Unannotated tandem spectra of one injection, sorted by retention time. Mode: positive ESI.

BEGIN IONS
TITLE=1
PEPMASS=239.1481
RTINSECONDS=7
163.0746 100
105.0328 38
197.0953 15
180.9792 15
221.1586 11
59.0516 10
203.1101 9
127.0531 9
152.0751 7
194.1604 6
77.0412 6
155.0432 5
223.1227 5
169.0939 5
197.1415 5
170.0788 4
222.1288 4
209.1021 4
84.0808 4
123.0770 4
119.0906 4
222.0749 4
222.1508 4
145.1017 4
180.8918 3
117.0882 3
222.1572 3
END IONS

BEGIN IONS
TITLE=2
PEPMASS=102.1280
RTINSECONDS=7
60.0461 100
102.1260 52
60.0830 15
END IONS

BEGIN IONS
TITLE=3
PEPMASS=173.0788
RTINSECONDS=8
173.0784 100
154.9755 15
131.0839 14
89.0361 13
113.9482 6
69.9668 6
114.0907 5
143.0564 4
112.9193 4
104.9895 3
70.0719 2
128.0446 2
56.0532 2
71.9401 2
END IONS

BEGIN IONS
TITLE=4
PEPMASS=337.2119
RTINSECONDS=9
59.0626 100
337.2113 59
279.0908 5
END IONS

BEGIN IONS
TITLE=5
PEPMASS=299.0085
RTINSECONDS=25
135.0022 100
299.0083 66
217.0810 56
187.0009 19
130.9391 13
217.1040 10
217.0072 9
211.0608 7
239.0927 7
282.1775 4
239.1239 4
225.0712 4
271.0815 4
180.9790 4
104.9926 4
243.0657 4
165.0739 3
END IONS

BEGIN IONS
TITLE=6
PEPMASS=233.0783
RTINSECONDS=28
233.0774 100
215.1009 4
155.1038 3
174.0731 2
174.1029 2
114.0538 2
215.9726 2
191.0710 2
150.9694 2
151.1272 2
69.0471 1
55.0605 1
215.1303 1
175.1026 1
172.9966 1
167.0762 1
156.0695 1
115.0543 1
67.0550 1
215.1790 1
172.9873 1
END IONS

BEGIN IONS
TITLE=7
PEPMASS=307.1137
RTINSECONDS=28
307.1165 100
290.1641 9
289.1937 8
88.1090 8
247.0013 7
225.1034 6
289.1396 6
263.0152 5
247.0989 5
290.1364 5
289.1725 5
224.0923 4
289.1216 3
156.0972 3
261.1084 3
59.0669 2
128.0611 2
261.1895 2
248.1338 2
247.1477 2
107.0836 2
217.0848 2
159.0742 2
67.0302 2
59.0584 2
102.0890 1
290.2747 1
249.1186 1
END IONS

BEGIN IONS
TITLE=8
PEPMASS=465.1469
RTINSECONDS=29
301.1426 100
430.1847 26
448.2120 10
405.0119 9
363.9371 9
339.0126 9
298.9466 8
447.2578 7
432.0881 7
186.9916 6
420.9998 6
187.1031 4
104.9904 4
447.1906 3
421.0215 3
404.9515 3
405.1361 3
405.1531 3
END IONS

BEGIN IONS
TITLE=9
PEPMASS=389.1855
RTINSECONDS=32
389.1879 100
105.0703 33
106.0732 20
372.3162 7
107.0773 6
121.0643 4
122.0702 4
269.1265 4
59.0628 3
329.1339 3
329.1718 3
130.0601 2
268.1326 2
137.0573 2
119.0481 2
371.1813 2
147.0655 2
88.1132 2
372.3334 2
371.0451 2
283.1072 2
372.1535 2
149.0208 2
129.0530 2
263.0166 2
120.0504 2
77.0405 2
116.0730 1
END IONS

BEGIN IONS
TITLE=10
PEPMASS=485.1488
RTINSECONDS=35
485.1480 100
71.0619 55
425.1229 33
365.0895 8
245.0485 7
185.0107 6
99.0937 6
124.9921 6
219.0332 3
387.1741 3
263.0645 3
97.0774 2
98.0761 2
384.3279 2
END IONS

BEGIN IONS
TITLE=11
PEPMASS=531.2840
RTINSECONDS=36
145.1079 100
117.1034 21
112.0867 13
144.1159 13
471.1705 12
70.0673 9
409.1541 6
119.0824 4
313.1409 4
58.0711 3
487.0989 3
411.1621 3
408.9756 3
END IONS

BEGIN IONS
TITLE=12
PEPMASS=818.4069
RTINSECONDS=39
415.2109 100
432.2404 48
818.4108 31
387.1796 25
404.2096 17
119.0851 8
281.1329 5
END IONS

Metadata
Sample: method: QTOF positive mode; material: lipid standards; run type: standard
Study: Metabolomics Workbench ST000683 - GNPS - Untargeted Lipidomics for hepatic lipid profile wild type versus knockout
